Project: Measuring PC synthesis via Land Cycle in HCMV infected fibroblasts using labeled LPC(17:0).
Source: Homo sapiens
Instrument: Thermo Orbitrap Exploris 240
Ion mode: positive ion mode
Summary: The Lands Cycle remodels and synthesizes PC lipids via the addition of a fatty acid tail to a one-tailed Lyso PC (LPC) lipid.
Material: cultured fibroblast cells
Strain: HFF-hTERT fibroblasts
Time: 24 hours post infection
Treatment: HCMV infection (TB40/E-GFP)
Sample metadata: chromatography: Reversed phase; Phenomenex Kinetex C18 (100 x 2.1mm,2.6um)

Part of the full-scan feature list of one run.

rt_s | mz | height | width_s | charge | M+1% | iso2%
381 | 721.6447 | 2.8e5 | 9 | 1 | 50 | 12
381 | 1072.6558 | 2.2e5 | 4 | 1 | 64 | -
381 | 1006.6657 | 2.0e5 | 5 | 1 | 60 | -
381 | 771.5140 | 1.9e5 | 4 | 1 | 35 | -
381 | 1114.6464 | 1.7e5 | 5 | 1 | 48 | -
381 | 1041.7033 | 1.4e5 | 4 | 1 | 68 | -
381 | 1104.6174 | 1.4e5 | 4 | 1 | 74 | -
381 | 1108.6292 | 1.4e5 | 4 | - | - | -
381 | 1131.6376 | 9.2e4 | 5 | 1 | 102 | -
381 | 520.5087 | 8.6e4 | 3 | - | - | -
381 | 1089.6703 | 8.2e4 | 4 | - | - | -
381 | 313.2736 | 7.7e4 | 6 | - | - | -
382 | 697.5250 | 5.3e5 | 8 | 1 | 41 | 9
382 | 395.3495 | 3.2e5 | 3 | 1 | 29 | -
382 | 209.1172 | 3.1e5 | 94 | - | - | -
382 | 508.3689 | 1.4e5 | 14 | 1 | 21 | -
382 | 373.3675 | 1.2e5 | 4 | - | - | -
382 | 766.5587 | 9.9e4 | 4 | - | - | -
382 | 476.4098 | 9.8e4 | 4 | - | - | -
382 | 534.4516 | 8.6e4 | 14 | 1 | 37 | -
382 | 793.4956 | 6.3e4 | 5 | - | - | -
382 | 749.5316 | 6.1e4 | 4 | - | - | -
382 | 572.4883 | 1.6e5 | 15 | 1 | 34 | -
382 | 576.4981 | 1.4e5 | 4 | 1 | 39 | -
382 | 433.3312 | 1.2e5 | 15 | 1 | 31 | -
382 | 926.5739 | 1.2e5 | 4 | 1 | 72 | -
382 | 1003.7757 | 1.1e5 | 3 | 1 | 57 | -
382 | 878.6185 | 8.7e4 | 3 | - | - | -
382 | 765.5120 | 8.3e4 | 7 | - | - | -
382 | 488.3946 | 7.8e4 | 3 | - | - | -
382 | 649.5186 | 5.9e4 | 4 | - | - | -
383 | 816.5741 | 9.3e4 | 8 | 1 | 48 | -
383 | 686.1816 | 5.8e4 | 3 | - | - | -
383 | 493.3864 | 5.7e4 | 10 | - | - | -
384 | 625.5188 | 4.8e5 | 4 | 1 | 46 | 11
384 | 929.5113 | 3.4e5 | 4 | 1 | 51 | -
384 | 885.5477 | 3.2e5 | 5 | 1 | 64 | 17
384 | 755.6137 | 1.1e5 | 4 | - | - | -
384 | 536.5036 | 7.5e4 | 3 | - | - | -
384 | 997.4982 | 6.3e4 | 6 | 1 | 64 | -
385 | 455.3134 | 7.3e4 | 16 | - | - | -
386 | 421.3652 | 1.6e5 | 4 | - | - | -
386 | 887.4983 | 8.6e4 | 5 | - | - | -
386 | 399.3833 | 8.6e4 | 4 | - | - | -
386 | 494.4048 | 6.1e4 | 3 | - | - | -
387 | 792.5742 | 5.6e5 | 5 | 1 | 44 | 12
387 | 339.2893 | 5.3e5 | 5 | 1 | 22 | -
387 | 819.5113 | 3.7e5 | 5 | 1 | 40 | -
387 | 775.5476 | 3.4e5 | 5 | 1 | 39 | 11
387 | 757.5370 | 1.1e5 | 6 | 1 | 75 | -
387 | 437.3600 | 8.6e4 | 4 | - | - | -
387 | 578.4986 | 7.3e4 | 5 | - | - | -
387 | 397.3677 | 6.3e4 | 3 | - | - | -
387 | 959.7495 | 1.2e5 | 5 | 1 | 60 | -
387 | 748.5485 | 1.2e5 | 16 | - | - | -
388 | 928.5897 | 1.2e5 | 6 | 1 | 56 | -
388 | 547.5197 | 9.8e4 | 4 | - | - | -
388 | 761.5877 | 7.7e4 | 29 | - | - | -
388 | 388.3550 | 6.0e4 | 4 | - | - | -
389 | 1026.6923 | 5.5e5 | 4 | 1 | 56 | 20
389 | 702.5063 | 4.3e5 | 11 | 1 | 51 | 13
389 | 1048.6742 | 3.6e5 | 4 | 1 | 62 | -
389 | 753.5251 | 1.8e5 | 7 | 1 | 27 | -
389 | 414.3037 | 1.3e5 | 4 | - | - | -
389 | 801.5514 | 1.2e5 | 3 | - | - | -
389 | 562.5191 | 8.5e4 | 4 | - | - | -
389 | 933.5448 | 8.5e4 | 6 | - | - | -
389 | 700.4884 | 8.0e4 | 8 | - | - | -
389 | 738.5638 | 7.8e4 | 8 | 1 | 48 | -
389 | 467.4934 | 7.0e4 | 4 | - | - | -
390 | 844.6127 | 1.1e5 | 4 | - | - | -
390 | 240.2686 | 1.1e5 | 4 | - | - | -
390 | 842.5899 | 6.3e4 | 7 | 1 | 54 | -
391 | 640.5872 | 2.4e5 | 5 | 1 | 40 | -
391 | 791.5274 | 1.1e5 | 9 | 1 | 39 | -
391 | 895.5292 | 1.0e5 | 8 | 1 | 56 | -
391 | 952.5935 | 9.8e4 | 3 | - | - | -
391 | 431.3519 | 8.1e4 | 3 | - | - | -
391 | 711.5875 | 6.4e4 | 4 | - | - | -
392 | 924.2685 | 5.6e5 | 3 | 1 | 89 | 67
392 | 463.3782 | 2.4e5 | 6 | 1 | 37 | -
392 | 536.5037 | 1.4e5 | 5 | 1 | 45 | -
392 | 445.3676 | 1.4e5 | 5 | 1 | 29 | -
392 | 734.4962 | 1.1e5 | 15 | - | - | -
392 | 760.5115 | 9.2e4 | 16 | - | - | -
392 | 890.5737 | 8.8e4 | 4 | 1 | 68 | -
392 | 480.4048 | 6.1e4 | 5 | - | - | -
392 | 677.5590 | 4.4e5 | 8 | 1 | 38 | 9
392 | 915.7229 | 1.8e5 | 3 | 1 | 59 | -
392 | 1038.6922 | 1.6e5 | 3 | 1 | 60 | -
392 | 1060.6744 | 1.0e5 | 5 | - | - | -
392 | 1255.7882 | 9.0e4 | 3 | - | - | -
392 | 520.4208 | 7.1e4 | 5 | - | - | -
392 | 782.4928 | 6.9e4 | 12 | - | - | -
392 | 690.5071 | 6.6e4 | 15 | 1 | 51 | -
392 | 467.2210 | 6.6e4 | 11 | - | - | -
392 | 866.5896 | 6.4e4 | 7 | - | - | -
393 | 854.5740 | 2.5e5 | 5 | 1 | 48 | -
393 | 837.5476 | 1.7e5 | 5 | 1 | 60 | -
393 | 401.2793 | 1.2e5 | 7 | 1 | 29 | -
393 | 528.4038 | 1.1e5 | 11 | - | - | -
393 | 1277.7702 | 8.7e4 | 3 | 1 | 48 | -
393 | 738.6237 | 8.6e4 | 5 | 1 | 45 | -
393 | 699.5408 | 8.0e4 | 7 | - | - | -
393 | 730.5277 | 7.2e4 | 7 | - | - | -
393 | 576.4960 | 6.3e4 | 4 | - | - | -
394 | 859.5295 | 3.8e5 | 5 | 1 | 37 | -
394 | 883.5297 | 2.8e5 | 5 | 1 | 57 | -
394 | 548.5036 | 2.8e5 | 4 | 1 | 37 | -
394 | 878.5739 | 2.7e5 | 5 | 1 | 52 | -
394 | 601.5187 | 2.3e5 | 5 | 1 | 46 | -
394 | 823.5450 | 2.2e5 | 5 | 1 | 45 | -
394 | 741.5511 | 1.8e5 | 7 | 1 | 43 | -
394 | 818.5898 | 1.7e5 | 5 | 1 | 51 | -
394 | 861.5487 | 1.3e5 | 5 | 1 | 61 | -
394 | 905.5111 | 1.2e5 | 5 | 1 | 37 | -
394 | 881.5113 | 1.1e5 | 6 | 1 | 54 | -
394 | 801.5633 | 9.0e4 | 5 | 1 | 40 | -
395 | 469.3651 | 2.5e5 | 5 | 1 | 41 | -
395 | 610.5766 | 1.8e5 | 7 | 1 | 54 | -
395 | 365.3049 | 6.3e4 | 7 | - | - | -
396 | 711.5405 | 4.2e5 | 9 | 1 | 47 | 11
396 | 738.5486 | 2.2e5 | 4 | 1 | 36 | -
396 | 512.5036 | 1.8e5 | 8 | 1 | 42 | -
396 | 562.5192 | 1.5e5 | 4 | 1 | 30 | -
396 | 1209.7821 | 1.3e5 | 3 | 1 | 57 | -
396 | 1231.7647 | 9.1e4 | 3 | 1 | 49 | -
396 | 427.1727 | 7.5e4 | 51 | - | - | -
397 | 726.5042 | 2.1e5 | 16 | - | - | -
397 | 698.5561 | 1.3e5 | 3 | - | - | -
397 | 716.5667 | 1.2e5 | 4 | - | - | -
397 | 764.5216 | 9.6e4 | 5 | 1 | 60 | -
397 | 852.5525 | 7.4e4 | 7 | - | - | -
398 | 871.6967 | 1.6e5 | 4 | 1 | 56 | -
398 | 700.2518 | 6.3e4 | 37 | - | - | -
399 | 880.5895 | 6.4e5 | 7 | 1 | 56 | 18
399 | 863.5629 | 3.4e5 | 7 | 1 | 54 | 17
399 | 864.6393 | 2.6e5 | 4 | 1 | 49 | -
399 | 790.2469 | 1.8e5 | 5 | 1 | 65 | 48
399 | 886.6211 | 1.4e5 | 4 | - | - | -
399 | 712.5271 | 1.2e5 | 11 | 1 | 50 | -
399 | 427.2951 | 7.1e4 | 4 | - | - | -
399 | 401.0752 | 7.0e4 | 3 | - | - | -
400 | 341.0177 | 4.9e5 | 4 | 1 | 22 | 18
400 | 638.6554 | 3.2e5 | 4 | 1 | 38 | -
400 | 907.5267 | 2.6e5 | 6 | 1 | 50 | -
400 | 1257.7802 | 1.7e5 | 6 | 1 | 75 | 27
400 | 373.0441 | 1.3e5 | 5 | - | - | -
400 | 624.6399 | 1.2e5 | 5 | - | - | -
400 | 638.4988 | 9.6e4 | 7 | - | - | -
400 | 453.2247 | 7.2e4 | 35 | - | - | -
400 | 324.9863 | 7.0e4 | 4 | - | - | -
400 | 734.5691 | 6.9e4 | 21 | - | - | -
401 | 577.5187 | 4.5e5 | 6 | 1 | 50 | -
401 | 1235.7990 | 2.9e5 | 6 | 1 | 68 | 25
401 | 771.5135 | 2.6e5 | 4 | 1 | 52 | -
401 | 447.3468 | 2.3e5 | 18 | - | - | -
401 | 766.5585 | 2.0e5 | 6 | 1 | 34 | -
401 | 612.1805 | 1.2e5 | 13 | - | - | -
401 | 357.0127 | 1.1e5 | 3 | - | - | -
401 | 727.5074 | 9.6e4 | 10 | - | - | -
401 | 749.5314 | 8.1e4 | 4 | - | - | -
401 | 793.4952 | 7.7e4 | 3 | - | - | -
401 | 800.5192 | 6.9e4 | 12 | 1 | 72 | -
401 | 277.1797 | 6.0e4 | 11 | - | - | -
401 | 933.5454 | 4.5e5 | 4 | 1 | 64 | 55
401 | 651.5342 | 2.5e5 | 5 | 1 | 55 | -
401 | 955.5269 | 1.5e5 | 4 | 1 | 70 | -
401 | 469.3286 | 8.6e4 | 12 | - | - | -
401 | 878.6465 | 8.0e4 | 5 | - | - | -
402 | 780.5428 | 1.5e5 | 11 | - | - | -
402 | 569.3648 | 1.0e5 | 7 | - | - | -
402 | 506.4333 | 8.2e4 | 4 | - | - | -
402 | 469.2196 | 7.1e4 | 28 | - | - | -
403 | 988.6836 | 3.7e5 | 4 | 1 | 72 | -
403 | 999.5142 | 3.6e5 | 5 | 1 | 51 | -
403 | 721.4604 | 3.2e5 | 4 | 1 | 57 | -
403 | 618.5121 | 2.9e5 | 5 | 1 | 38 | -
403 | 715.5738 | 2.8e5 | 8 | 1 | 56 | -
403 | 993.4975 | 1.9e5 | 5 | - | - | -
403 | 782.5688 | 1.6e5 | 6 | - | - | -
403 | 928.5189 | 1.3e5 | 3 | - | - | -
403 | 1016.5051 | 1.3e5 | 5 | - | - | -
403 | 534.4878 | 1.2e5 | 5 | - | - | -
403 | 947.5012 | 1.2e5 | 4 | - | - | -
403 | 828.5533 | 1.1e5 | 8 | - | - | -
403 | 802.5950 | 1.0e5 | 14 | - | - | -
403 | 1029.4939 | 8.7e4 | 3 | - | - | -
403 | 440.3579 | 8.0e4 | 6 | - | - | -
404 | 729.5252 | 5.3e5 | 16 | - | - | -
404 | 716.5218 | 4.1e5 | 12 | 1 | 52 | -
404 | 750.5632 | 3.2e5 | 8 | - | - | -
404 | 661.5274 | 2.2e5 | 5 | - | - | -
404 | 799.5447 | 1.2e5 | 5 | - | - | -
404 | 930.5892 | 1.1e5 | 7 | - | - | -
404 | 953.5525 | 1.1e5 | 3 | - | - | -
404 | 402.2082 | 9.5e4 | 6 | - | - | -
404 | 989.4854 | 9.4e4 | 3 | - | - | -
405 | 1074.6901 | 4.6e5 | 5 | 1 | 63 | -
405 | 766.5374 | 3.8e5 | 11 | - | - | -
405 | 721.5851 | 2.9e5 | 9 | - | - | -
405 | 925.5174 | 2.2e5 | 4 | 1 | 53 | -
405 | 829.0430 | 1.8e5 | 4 | - | - | -
405 | 762.5054 | 1.4e5 | 8 | - | - | -
405 | 520.5086 | 2.8e5 | 7 | - | - | -
405 | 691.5747 | 2.5e5 | 7 | - | - | -
405 | 557.4521 | 2.1e5 | 10 | - | - | -
405 | 586.4522 | 1.2e5 | 13 | - | - | -
405 | 251.1641 | 1.1e5 | 8 | - | - | -
406 | 551.3707 | 5.6e5 | 9 | - | - | -
406 | 341.2684 | 3.5e5 | 6 | - | - | -
406 | 892.5892 | 2.6e5 | 7 | - | - | -
406 | 764.5335 | 2.3e5 | 13 | - | - | -
406 | 801.6913 | 2.2e5 | 3 | - | - | -
406 | 826.5349 | 1.8e5 | 8 | - | - | -
406 | 776.5197 | 1.5e5 | 13 | - | - | -
406 | 442.2280 | 1.3e5 | 16 | - | - | -
407 | 742.5360 | 6.4e5 | 8 | 1 | 35 | -
407 | 810.5341 | 4.8e5 | 6 | 1 | 36 | -
407 | 1283.7964 | 3.0e5 | 7 | 1 | 68 | -
407 | 897.5448 | 2.7e5 | 4 | 1 | 70 | -
407 | 893.5927 | 2.7e5 | 3 | - | - | -
407 | 564.4300 | 2.4e5 | 7 | - | - | -
407 | 875.5629 | 2.3e5 | 3 | - | - | -
407 | 513.4148 | 2.1e5 | 9 | 1 | 40 | -
407 | 757.0427 | 2.0e5 | 6 | 2 | 46 | -
407 | 862.5340 | 1.9e5 | 5 | - | - | -
407 | 786.5269 | 1.8e5 | 9 | - | - | -
407 | 395.2258 | 1.7e5 | 48 | - | - | -
407 | 722.5882 | 1.4e5 | 7 | - | - | -
407 | 648.5227 | 1.4e5 | 7 | - | - | -
407 | 763.5080 | 1.4e5 | 4 | - | - | -
407 | 751.5668 | 1.3e5 | 9 | - | - | -
407 | 918.6046 | 1.1e5 | 9 | - | - | -
407 | 826.5942 | 9.6e4 | 9 | - | - | -
407 | 694.5282 | 8.8e4 | 10 | - | - | -
408 | 935.5600 | 6.3e5 | 5 | 1 | 48 | -
408 | 723.0491 | 2.3e5 | 4 | - | - | -
408 | 767.5412 | 1.8e5 | 15 | - | - | -
408 | 784.5843 | 1.7e5 | 13 | - | - | -
408 | 743.5864 | 1.7e5 | 6 | - | - | -
408 | 504.4045 | 1.6e5 | 11 | - | - | -
408 | 748.5493 | 1.5e5 | 7 | - | - | -
408 | 744.5890 | 1.5e5 | 3 | - | - | -
408 | 503.3561 | 9.1e4 | 8 | - | - | -
409 | 776.5789 | 5.9e5 | 11 | 1 | 58 | -
409 | 783.5145 | 5.7e5 | 8 | - | - | -
409 | 787.5263 | 5.7e5 | 8 | 1 | 51 | 21
409 | 653.5496 | 2.9e5 | 5 | - | - | -
409 | 806.4906 | 2.6e5 | 15 | - | - | -
409 | 654.5534 | 2.4e5 | 4 | - | - | -
409 | 552.3740 | 2.2e5 | 9 | - | - | -
409 | 790.5348 | 1.8e5 | 7 | - | - | -
409 | 548.4670 | 1.8e5 | 5 | - | - | -
409 | 808.5838 | 1.7e5 | 12 | - | - | -
409 | 929.5179 | 1.3e5 | 12 | - | - | -
409 | 837.4964 | 1.2e5 | 11 | - | - | -
409 | 771.6172 | 1.2e5 | 8 | - | - | -
409 | 851.5015 | 1.1e5 | 8 | - | - | -
409 | 279.0932 | 9.9e4 | 25 | - | - | -
409 | 798.5623 | 9.8e4 | 11 | - | - | -
410 | 861.5303 | 3.7e5 | 8 | - | - | -
410 | 855.5129 | 3.0e5 | 9 | 1 | 43 | -
410 | 612.5192 | 2.8e5 | 11 | - | - | -
410 | 823.5227 | 1.8e5 | 9 | 1 | 58 | -
410 | 825.4806 | 1.8e5 | 6 | - | - | -
410 | 771.5487 | 1.8e5 | 8 | - | - | -
410 | 665.5301 | 1.5e5 | 9 | - | - | -
410 | 808.5099 | 1.5e5 | 13 | - | - | -
410 | 738.5053 | 3.2e5 | 7 | 1 | 47 | -
410 | 687.1999 | 1.6e5 | 13 | - | - | -
410 | 802.4899 | 1.6e5 | 8 | - | - | -
410 | 786.5149 | 1.4e5 | 7 | - | - | -
410 | 531.4619 | 1.1e5 | 14 | - | - | -
410 | 630.4784 | 1.0e5 | 20 | - | - | -
411 | 464.2640 | 8.1e4 | 4 | - | - | -
412 | 532.4698 | 4.8e5 | 3 | - | - | -
412 | 1249.8144 | 3.4e5 | 3 | 1 | 81 | -
412 | 664.5267 | 2.3e5 | 14 | - | - | -
412 | 810.6000 | 1.8e5 | 10 | - | - | -
412 | 811.6026 | 1.7e5 | 3 | - | - | -
412 | 531.2717 | 9.4e4 | 7 | - | - | -
413 | 510.4878 | 3.1e5 | 4 | 1 | 49 | -
413 | 423.3808 | 2.7e5 | 4 | - | - | -
413 | 651.5667 | 2.2e5 | 7 | - | - | -
413 | 1271.7959 | 1.6e5 | 4 | - | - | -
413 | 612.1808 | 1.6e5 | 9 | - | - | -
414 | 998.2871 | 4.8e5 | 3 | 1 | 81 | 82
414 | 881.5090 | 1.9e5 | 7 | - | - | -
414 | 820.5064 | 1.5e5 | 15 | 1 | 54 | -
414 | 807.4942 | 1.5e5 | 6 | - | - | -
415 | 792.5528 | 5.3e5 | 16 | 1 | 40 | -
415 | 613.5143 | 3.5e5 | 4 | - | - | -
415 | 854.5680 | 3.1e5 | 16 | 1 | 74 | -
415 | 856.6048 | 2.5e5 | 5 | - | - | -
415 | 569.4774 | 2.5e5 | 5 | 1 | 34 | -
415 | 572.4365 | 1.5e5 | 9 | - | - | -
415 | 442.2279 | 1.5e5 | 13 | - | - | -
415 | 834.2370 | 1.2e5 | 7 | - | - | -
415 | 644.5732 | 1.1e5 | 12 | - | - | -
415 | 366.3729 | 8.9e4 | 3 | - | - | -
415 | 668.5820 | 4.1e5 | 6 | 1 | 42 | -
415 | 840.6100 | 2.3e5 | 9 | - | - | -
415 | 1159.9285 | 1.5e5 | 4 | 1 | 72 | -
415 | 642.5299 | 6.9e4 | 3 | - | - | -
416 | 385.3465 | 4.0e5 | 4 | 1 | 35 | -
416 | 368.3886 | 3.8e5 | 6 | - | - | -
416 | 724.5689 | 3.7e5 | 4 | - | - | -
416 | 702.5873 | 3.7e5 | 3 | - | - | -
416 | 734.5692 | 3.0e5 | 5 | 1 | 71 | -
416 | 751.5713 | 2.9e5 | 8 | 1 | 62 | -
416 | 453.3938 | 2.2e5 | 9 | - | - | -
416 | 870.5217 | 1.7e5 | 10 | - | - | -
416 | 712.4882 | 1.6e5 | 7 | - | - | -
416 | 279.0932 | 1.1e5 | 13 | - | - | -
417 | 810.5244 | 5.6e5 | 17 | 1 | 60 | -
417 | 449.3963 | 4.5e5 | 4 | - | - | -
417 | 668.6181 | 4.1e5 | 7 | 1 | 54 | -
417 | 832.5068 | 2.7e5 | 11 | 1 | 50 | -
417 | 427.4144 | 2.3e5 | 4 | - | - | -
417 | 796.5065 | 2.2e5 | 9 | - | - | -
417 | 766.5945 | 1.7e5 | 8 | - | - | -
417 | 965.6159 | 1.5e5 | 5 | - | - | -
417 | 814.5490 | 1.3e5 | 7 | - | - | -
418 | 209.1171 | 3.8e5 | 34 | - | - | -
418 | 693.6131 | 3.5e5 | 10 | 1 | 52 | -
418 | 880.5058 | 2.6e5 | 19 | - | - | -
418 | 568.3629 | 1.7e5 | 22 | - | - | -
418 | 1440.8920 | 1.6e5 | 3 | - | - | -
418 | 890.6547 | 1.6e5 | 4 | - | - | -
418 | 898.6513 | 1.3e5 | 11 | - | - | -
418 | 616.4625 | 1.1e5 | 4 | - | - | -
419 | 1226.8077 | 1.1e5 | 5 | - | - | -
419 | 358.3677 | 7.2e4 | 7 | - | - | -
419 | 677.5821 | 5.9e5 | 7 | 1 | 59 | -
419 | 465.3701 | 2.4e5 | 8 | - | - | -
419 | 425.3775 | 2.2e5 | 6 | - | - | -
419 | 960.6609 | 1.1e5 | 4 | - | - | -
420 | 990.6993 | 4.8e5 | 5 | 1 | 71 | -
420 | 1194.8165 | 4.6e5 | 6 | 1 | 92 | 36
420 | 1488.8910 | 3.3e5 | 5 | 1 | 127 | -
420 | 1001.5299 | 2.4e5 | 4 | - | - | -
420 | 662.5001 | 2.3e5 | 11 | 1 | 51 | -
420 | 927.5286 | 2.1e5 | 7 | - | - | -
420 | 795.5593 | 1.8e5 | 7 | - | - | -
420 | 738.5424 | 1.3e5 | 7 | - | - | -
420 | 501.4857 | 1.3e5 | 3 | - | - | -
420 | 542.4259 | 1.2e5 | 11 | - | - | -
421 | 558.4853 | 4.8e5 | 5 | 1 | 36 | -
421 | 736.5846 | 3.2e5 | 9 | 1 | 49 | -
421 | 530.4203 | 3.1e5 | 12 | 1 | 43 | -
421 | 544.5086 | 1.1e5 | 5 | - | - | -
421 | 426.3810 | 1.0e5 | 7 | - | - | -
421 | 767.5978 | 8.5e4 | 11 | - | - | -
422 | 777.5458 | 3.9e5 | 9 | - | - | -
422 | 1483.9359 | 3.8e5 | 4 | 1 | 96 | 37
422 | 500.4826 | 2.3e5 | 4 | - | - | -
422 | 359.2045 | 2.2e5 | 13 | - | - | -
422 | 746.5110 | 2.0e5 | 7 | 1 | 51 | -
422 | 564.5348 | 1.6e5 | 3 | - | - | -
422 | 937.5569 | 1.3e5 | 5 | - | - | -
423 | 460.4147 | 3.9e5 | 6 | - | - | -
423 | 638.6077 | 3.9e5 | 6 | 1 | 36 | -
423 | 404.2067 | 2.7e5 | 23 | - | - | -
423 | 826.5580 | 2.5e5 | 9 | - | - | -
423 | 1309.8349 | 2.4e5 | 4 | 1 | 63 | -
423 | 798.5252 | 2.2e5 | 11 | - | - | -
423 | 832.2396 | 2.1e5 | 31 | - | - | -
423 | 462.2657 | 2.0e5 | 4 | - | - | -
423 | 420.2186 | 1.9e5 | 7 | - | - | -
423 | 531.4622 | 1.6e5 | 9 | - | - | -
423 | 479.3195 | 1.3e5 | 24 | - | - | -
423 | 422.2173 | 1.2e5 | 7 | - | - | -
423 | 537.5350 | 9.6e4 | 6 | - | - | -
423 | 209.1172 | 5.3e5 | 174 | - | - | -
423 | 496.3615 | 4.8e5 | 5 | 1 | 29 | 70
423 | 864.7040 | 4.3e5 | 3 | - | - | -
423 | 760.5844 | 3.9e5 | 5 | - | - | -
423 | 937.5757 | 3.4e5 | 6 | 1 | 75 | -
423 | 512.5035 | 2.8e5 | 4 | - | - | -
423 | 577.5188 | 2.6e5 | 4 | - | - | -
423 | 511.3733 | 2.3e5 | 5 | - | - | -
423 | 453.3509 | 1.8e5 | 3 | - | - | -
423 | 822.6973 | 1.7e5 | 3 | - | - | -
423 | 464.2642 | 1.6e5 | 9 | - | - | -
423 | 489.4151 | 1.6e5 | 17 | - | - | -
423 | 402.2084 | 1.6e5 | 7 | - | - | -
423 | 860.7456 | 1.6e5 | 3 | - | - | -
423 | 802.5584 | 1.5e5 | 13 | - | - | -
423 | 761.2176 | 1.2e5 | 25 | - | - | -
423 | 258.2701 | 8.2e4 | 7 | - | - | -
423 | 715.5461 | 7.7e4 | 6 | - | - | -
424 | 655.5656 | 5.5e5 | 5 | 1 | 55 | -
424 | 915.5939 | 4.4e5 | 4 | 1 | 42 | -
424 | 818.5685 | 4.3e5 | 8 | 1 | 48 | -
424 | 623.5028 | 3.7e5 | 3 | 1 | 38 | -
424 | 864.2645 | 2.6e5 | 3 | - | - | -
424 | 492.4260 | 2.3e5 | 8 | - | - | -
424 | 444.4200 | 2.0e5 | 5 | - | - | -
424 | 627.5344 | 1.9e5 | 10 | - | - | -
